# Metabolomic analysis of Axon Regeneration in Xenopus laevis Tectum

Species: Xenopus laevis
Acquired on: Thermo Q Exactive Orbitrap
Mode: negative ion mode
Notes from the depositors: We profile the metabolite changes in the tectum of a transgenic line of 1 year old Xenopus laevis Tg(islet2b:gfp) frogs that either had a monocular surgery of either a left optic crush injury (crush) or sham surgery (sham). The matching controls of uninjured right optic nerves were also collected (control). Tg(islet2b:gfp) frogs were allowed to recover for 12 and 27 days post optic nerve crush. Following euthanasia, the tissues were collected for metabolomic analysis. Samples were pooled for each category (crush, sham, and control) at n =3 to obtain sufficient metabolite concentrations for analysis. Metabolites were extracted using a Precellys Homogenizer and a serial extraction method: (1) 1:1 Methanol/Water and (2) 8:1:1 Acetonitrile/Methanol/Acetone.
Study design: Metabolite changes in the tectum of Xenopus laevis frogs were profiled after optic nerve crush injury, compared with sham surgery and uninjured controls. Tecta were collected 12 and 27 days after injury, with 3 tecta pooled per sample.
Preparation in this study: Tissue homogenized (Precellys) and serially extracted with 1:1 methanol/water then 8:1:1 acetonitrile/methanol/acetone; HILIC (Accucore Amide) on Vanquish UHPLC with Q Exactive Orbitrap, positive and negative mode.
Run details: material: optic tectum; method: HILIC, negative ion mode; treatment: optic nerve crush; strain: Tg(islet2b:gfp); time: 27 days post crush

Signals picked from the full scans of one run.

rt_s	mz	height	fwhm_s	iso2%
178	311.1690	7.4e4	14	-
178	287.1516	6.9e4	8	-
178	158.8459	5.7e4	8	-
178	117.0546	4.4e4	10	-
179	196.8423	1.1e5	8	-
179	216.9001	5.3e4	19	-
180	209.0676	1.6e5	7	-
180	257.0529	1.2e5	15	-
180	211.0648	9.0e4	7	-
180	219.8551	6.9e4	6	-
180	172.0647	6.2e4	8	-
181	194.0665	4.6e4	21	-
182	85.0030	1.1e5	47	-
183	87.7192	6.5e4	13	-
183	293.0895	5.3e4	15	-
183	143.0341	4.7e4	7	-
183	374.3278	3.6e4	14	-
184	91.0075	3.2e5	14	-
184	127.0138	6.9e4	7	-
185	90.9861	2.1e5	4	-
185	91.0179	1.9e5	6	-
186	90.9868	2.4e5	14	-
186	789.4987	1.0e5	16	-
186	90.9721	6.2e4	26	-
187	91.0183	2.5e5	4	-
187	91.0256	1.7e5	10	-
187	98.0235	7.1e4	7	-
188	214.0214	9.6e4	6	-
188	170.0715	5.8e4	30	-
188	87.7223	5.5e4	9	-
189	84.9499	3.3e5	7	-
189	135.0038	1.8e5	8	-
189	195.0505	9.0e4	40	-
189	105.9593	7.0e4	22	-
189	206.0125	5.5e4	17	-
189	293.0069	4.8e4	5	-
190	87.7209	5.9e4	14	-
190	129.0182	5.2e4	29	-
190	158.8459	5.2e4	9	-
190	277.1309	4.0e4	16	-
191	128.0343	8.1e4	20	-
192	235.9260	3.3e5	7	-
192	123.9010	3.2e5	6	-
192	224.8267	3.1e5	5	-
192	215.1380	3.0e5	8	-
192	156.0558	3.0e5	8	-
192	391.1893	2.7e5	8	-
192	186.0013	2.7e5	8	-
192	71.0125	2.0e5	6	-
192	216.8767	1.9e5	6	-
192	165.0004	1.7e5	8	-
192	191.8546	1.7e5	5	-
192	178.8147	1.6e5	8	-
192	118.0135	1.6e5	12	-
192	155.8733	1.6e5	7	-
192	209.8334	1.4e5	6	-
192	204.9436	1.4e5	10	-
192	241.8989	1.3e5	4	-
192	125.8992	1.1e5	7	-
192	177.8648	1.1e5	9	-
192	179.8620	8.1e4	9	-
192	261.1440	7.9e4	10	-
192	185.8651	7.8e4	7	-
192	170.8701	7.6e4	6	-
192	226.8237	7.5e4	8	-
192	191.9232	7.4e4	10	-
192	172.1097	6.9e4	19	-
192	344.9793	6.9e4	19	-
192	168.9887	5.2e4	14	-
193	90.9867	2.7e5	5	-
193	222.8296	2.6e5	6	-
193	91.0131	2.2e5	15	-
193	142.8957	1.1e5	6	-
193	249.9419	1.1e5	7	-
193	219.0904	1.1e5	9	-
193	130.0135	1.0e5	3	-
193	850.5614	9.5e4	23	-
193	119.9927	8.8e4	7	-
193	125.8981	7.0e4	8	-
193	227.7934	6.7e4	5	-
193	159.0654	6.6e4	28	-
193	73.9693	6.2e4	20	-
194	146.9377	3.4e5	9	-
194	138.8592	2.0e5	6	-
194	90.9950	1.7e5	8	-
194	188.9325	1.2e5	10	-
194	87.7257	8.7e4	6	-
194	826.5610	8.1e4	10	-
194	789.5143	6.0e4	10	-
195	245.9473	4.7e4	8	-
196	164.1016	1.9e5	32	-
196	152.9245	4.0e4	7	-
198	180.8989	9.6e4	17	-
198	87.7222	9.2e4	19	-
199	172.0913	2.5e5	4	-
200	958.6975	6.1e4	5	-
201	804.5774	3.1e5	23	-
201	91.0188	2.4e5	6	-
201	91.0132	2.1e5	9	-
201	90.9863	2.0e5	10	-
201	789.4724	1.2e5	13	-
201	160.0221	1.1e5	8	-
201	209.0564	1.1e5	21	-
201	90.5179	9.2e4	7	-
201	91.0950	8.6e4	39	-
201	81.9769	6.7e4	12	-
201	119.0339	6.3e4	29	-
201	87.7230	5.7e4	9	-
201	128.0172	5.3e4	10	-
201	197.0311	4.8e4	8	-
201	830.5928	4.3e4	7	-
201	146.0450	4.1e4	6	-
202	87.7199	1.0e5	24	-
202	214.0215	5.8e4	19	-
203	806.5840	4.8e4	6	-
204	789.4448	9.6e4	9	-
204	87.7163	6.9e4	13	-
204	802.5614	6.1e4	7	-
204	635.3494	3.6e4	5	-
205	90.5178	8.8e4	13	-
205	158.0815	3.5e4	18	-
206	135.0748	3.4e5	35	-
206	90.9869	2.7e5	8	-
206	91.0718	1.3e5	15	-
206	72.9918	7.8e4	7	-
207	776.5459	2.6e5	38	-
207	91.0181	2.6e5	5	-
207	805.5805	1.7e5	24	-
207	90.9098	9.0e4	12	-
208	193.8150	3.4e5	14	-
208	826.5619	6.6e4	5	-
208	287.1516	4.5e4	7	-
209	87.7195	5.9e4	9	-
209	824.5459	4.5e4	8	-
210	90.9525	1.1e5	5	-
210	194.0665	5.5e4	24	-
211	91.0255	2.9e5	5	-
211	190.9279	2.9e5	8	-
211	778.5617	7.9e4	12	-
212	170.0715	5.6e4	25	-
213	91.0178	2.5e5	5	-
213	790.5978	5.1e4	17	-
214	172.0834	2.7e5	19	-
214	90.9867	2.1e5	17	-
214	219.0905	7.1e4	5	-
214	182.0220	3.5e4	5	-
216	172.0933	8.0e4	22	-
217	161.0712	1.6e5	15	-
217	162.0859	7.5e4	12	-
217	130.0499	7.4e4	72	-
218	156.0558	2.7e5	10	-
218	198.8079	2.2e5	25	-
218	196.8109	1.7e5	25	-
218	186.0013	1.7e5	19	-
218	169.8328	1.3e5	5	-
218	167.8359	1.2e5	10	-
220	127.0139	6.5e4	26	-
220	789.4861	6.0e4	15	-
221	145.0497	2.6e5	27	-
221	259.8164	1.8e5	10	-
221	87.7203	8.7e4	14	-
222	524.2786	2.6e5	16	-
222	189.8570	2.4e5	4	-
222	140.9851	1.8e5	20	-
222	500.2789	1.7e5	19	-
222	287.1516	1.0e5	16	-
222	182.9880	7.5e4	7	-
222	325.1847	7.4e4	14	-
223	222.8296	2.5e5	5	-
223	224.8267	2.3e5	7	-
223	209.8333	2.1e5	6	-
223	219.0905	1.5e5	15	-
223	219.8552	1.4e5	4	-
223	192.0508	1.1e5	17	-
223	118.0135	1.1e5	12	-
223	157.8705	9.5e4	13	-
223	219.0887	8.6e4	31	-
223	221.8522	7.9e4	8	-
223	196.8422	7.0e4	20	-
223	386.0750	6.4e4	4	-
223	268.1821	6.4e4	13	-
224	91.0259	3.3e5	5	-
224	391.1894	2.1e5	6	-
224	244.9854	1.4e5	8	-
224	293.0070	5.7e4	5	-
225	84.0078	3.2e5	18	-
225	91.0179	2.2e5	8	-
225	789.4484	1.3e5	9	-
225	144.9909	1.2e5	18	-
225	293.1762	1.1e5	23	-
225	87.7172	9.5e4	6	-
226	212.8842	9.6e4	14	-
226	98.0235	9.6e4	30	-
226	87.7196	8.7e4	25	-
226	143.8641	7.6e4	15	-
227	192.9282	1.6e5	6	-
227	138.0187	1.3e5	42	-
227	90.5180	1.2e5	12	-
228	126.9348	1.5e5	28	-
228	181.0807	7.5e4	25	-
